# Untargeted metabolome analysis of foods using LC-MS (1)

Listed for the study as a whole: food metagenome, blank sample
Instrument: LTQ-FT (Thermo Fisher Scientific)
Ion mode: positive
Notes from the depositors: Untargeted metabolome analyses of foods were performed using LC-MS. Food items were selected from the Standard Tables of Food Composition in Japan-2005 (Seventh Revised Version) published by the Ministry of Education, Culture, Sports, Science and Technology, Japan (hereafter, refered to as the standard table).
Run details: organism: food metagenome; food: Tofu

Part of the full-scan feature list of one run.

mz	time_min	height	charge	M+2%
946.747	62.01	3.6e4	-	-
457.367	62.01	3.4e4	-	-
1149.565	62.01	2.8e4	1	-
765.441	62.01	2.7e4	1	-
1253.093	62.01	2.4e4	-	-
1401.666	62.01	2.4e4	-	-
947.081	62.01	2.1e4	-	-
289.091	62.01	2.1e4	-	-
651.410	62.08	1.3e5	1	12
715.301	62.08	4.9e4	2	-
1409.176	62.08	3.1e4	2	-
723.287	62.08	3.0e4	2	-
1252.611	62.08	2.5e4	1	-
1224.579	62.08	2.1e4	-	-
1222.590	62.13	9.7e4	2	-
561.291	62.13	5.5e4	1	-
775.425	62.13	4.0e4	1	17
1210.590	62.13	3.9e4	1	-
1212.096	62.13	2.6e4	-	-
721.417	62.17	2.4e4	1	-
945.509	62.24	2.6e4	1	-
1203.584	62.28	3.7e4	1	-
944.527	62.28	1.9e4	-	-
1070.563	62.31	3.2e4	1	-
1073.593	62.35	1.1e5	1	22
1111.535	62.35	2.2e4	1	-
562.741	62.39	3.4e4	2	-
811.449	62.39	2.8e4	1	-
1274.585	62.39	2.8e4	-	-
941.480	62.39	2.4e4	1	-
1177.570	62.39	1.9e4	-	-
883.479	62.42	5.9e4	1	-
1065.337	62.42	5.6e4	2	-
1045.525	62.42	5.0e4	1	20
554.754	62.42	4.5e4	2	-
584.254	62.42	3.4e4	2	-
1056.986	62.42	3.0e4	-	-
754.333	62.42	2.1e4	2	-
1051.505	62.42	2.1e4	1	-
1030.224	62.42	2.0e4	-	-
